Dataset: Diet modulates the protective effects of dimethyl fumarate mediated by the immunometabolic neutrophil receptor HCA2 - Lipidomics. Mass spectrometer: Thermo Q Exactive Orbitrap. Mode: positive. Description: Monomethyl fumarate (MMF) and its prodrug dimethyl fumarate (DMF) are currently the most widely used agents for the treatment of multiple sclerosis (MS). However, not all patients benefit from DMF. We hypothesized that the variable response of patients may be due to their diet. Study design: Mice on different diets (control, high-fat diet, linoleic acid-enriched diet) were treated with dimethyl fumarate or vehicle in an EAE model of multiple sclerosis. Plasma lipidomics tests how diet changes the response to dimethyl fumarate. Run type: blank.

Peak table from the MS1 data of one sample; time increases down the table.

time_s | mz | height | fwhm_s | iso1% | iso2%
935 | 679.513 | 3.7e4 | 28 | - | -
935 | 489.429 | 3.6e4 | 11 | - | -
935 | 376.942 | 2.9e4 | 26 | - | -
935 | 433.365 | 2.8e4 | 22 | - | -
935 | 1046.790 | 2.4e4 | 29 | - | -
936 | 1114.774 | 2.9e4 | 9 | - | -
936 | 556.444 | 2.7e4 | 44 | - | -
936 | 952.804 | 2.3e4 | 16 | - | -
936 | 590.859 | 2.2e4 | 23 | - | -
937 | 701.408 | 8.0e4 | 13 | - | -
937 | 726.625 | 7.0e4 | 13 | 41 | -
937 | 1095.928 | 3.4e4 | 5 | - | -
937 | 723.508 | 3.2e4 | 16 | - | -
937 | 1002.845 | 3.0e4 | 23 | - | -
937 | 1005.818 | 2.7e4 | 23 | - | -
937 | 569.433 | 2.5e4 | 20 | - | -
937 | 567.417 | 2.4e4 | 10 | - | -
937 | 421.329 | 2.4e4 | 46 | - | -
937 | 546.487 | 2.4e4 | 17 | - | -
937 | 925.471 | 2.1e4 | 8 | - | -
937 | 357.148 | 2.1e4 | 63 | - | -
939 | 551.443 | 2.0e5 | 9 | 48 | -
939 | 731.578 | 1.1e5 | 16 | 47 | -
939 | 1057.914 | 9.5e4 | 7 | 74 | -
939 | 709.378 | 8.7e4 | 10 | 45 | 73
939 | 773.356 | 5.0e4 | 14 | 54 | -
939 | 992.816 | 2.6e4 | 9 | - | -
939 | 659.520 | 2.6e4 | 19 | - | -
939 | 611.186 | 2.1e4 | 63 | - | -
939 | 464.849 | 2.1e4 | 11 | - | -
940 | 1608.350 | 9.7e4 | 7 | 98 | 61
940 | 478.461 | 4.3e4 | 8 | 34 | -
940 | 1213.888 | 3.4e4 | 7 | 107 | -
940 | 592.469 | 3.1e4 | 5 | - | -
940 | 726.461 | 3.1e4 | 12 | - | -
940 | 496.873 | 2.2e4 | 27 | - | -
942 | 702.411 | 4.4e4 | 10 | - | -
942 | 777.811 | 2.7e4 | 17 | - | -
943 | 874.662 | 2.7e4 | 11 | - | -
943 | 879.617 | 2.6e4 | 8 | 56 | -
944 | 718.656 | 4.6e4 | 9 | 51 | -
944 | 309.327 | 3.5e4 | 8 | - | -
944 | 763.607 | 2.2e4 | 10 | 50 | -
945 | 310.311 | 5.6e4 | 11 | 26 | -
948 | 757.577 | 1.4e5 | 8 | 55 | 16
948 | 773.552 | 5.1e4 | 8 | 47 | -
948 | 794.645 | 3.4e4 | 8 | 47 | -
962 | 648.631 | 2.2e4 | 7 | - | -
963 | 688.622 | 5.8e4 | 13 | 39 | -
963 | 923.819 | 2.2e4 | 26 | - | -
965 | 546.488 | 7.2e4 | 10 | 50 | -
966 | 671.522 | 2.2e5 | 10 | 62 | -
966 | 745.597 | 7.3e4 | 19 | 56 | -
966 | 718.631 | 7.1e4 | 11 | 51 | -
966 | 551.443 | 6.9e4 | 10 | - | -
966 | 666.567 | 6.0e4 | 11 | - | -
966 | 533.472 | 5.7e4 | 11 | - | -
966 | 759.224 | 5.2e4 | 36 | - | -
966 | 486.917 | 5.0e4 | 9 | - | -
966 | 792.671 | 4.9e4 | 9 | - | -
966 | 561.502 | 4.7e4 | 10 | - | -
966 | 776.600 | 3.5e4 | 15 | - | -
966 | 512.416 | 3.4e4 | 30 | - | -
966 | 722.505 | 3.0e4 | 101 | - | -
966 | 259.089 | 2.8e4 | 12 | - | -
966 | 284.294 | 2.5e4 | 12 | - | -
967 | 889.314 | 2.5e5 | 7 | 59 | 51
967 | 341.108 | 2.4e5 | 8 | 18 | -
967 | 888.313 | 2.2e5 | 7 | - | -
967 | 281.141 | 1.8e5 | 8 | - | -
967 | 813.234 | 1.8e5 | 8 | - | -
967 | 369.121 | 1.7e5 | 8 | 36 | 20
967 | 814.232 | 1.5e5 | 7 | - | -
967 | 815.231 | 1.5e5 | 7 | 50 | -
967 | 845.494 | 1.3e5 | 15 | 60 | 30
967 | 393.298 | 1.2e5 | 349 | 27 | -
967 | 1442.401 | 1.2e5 | 10 | 133 | -
967 | 295.102 | 1.2e5 | 8 | - | -
967 | 797.626 | 1.0e5 | 10 | 40 | -
967 | 837.707 | 9.4e4 | 10 | 49 | -
967 | 355.159 | 8.7e4 | 7 | - | -
967 | 887.317 | 8.3e4 | 5 | - | -
967 | 443.140 | 7.7e4 | 8 | - | -
967 | 371.100 | 7.5e4 | 7 | - | -
967 | 355.069 | 7.3e4 | 8 | - | -
967 | 888.675 | 7.0e4 | 10 | 64 | -
967 | 325.076 | 6.5e4 | 7 | - | -
967 | 266.998 | 6.3e4 | 7 | - | -
967 | 429.178 | 6.2e4 | 8 | - | -
967 | 740.641 | 6.0e4 | 17 | 53 | -
967 | 517.158 | 6.0e4 | 7 | - | -
967 | 269.068 | 5.6e4 | 7 | - | -
967 | 447.905 | 5.4e4 | 280 | - | -
967 | 1056.817 | 5.2e4 | 14 | - | -
967 | 327.055 | 5.1e4 | 7 | - | -
967 | 411.092 | 4.9e4 | 10 | - | -
967 | 444.141 | 4.7e4 | 7 | - | -
967 | 934.860 | 4.7e4 | 37 | - | -
967 | 772.612 | 4.0e4 | 8 | - | -
967 | 676.866 | 3.5e4 | 42 | - | -
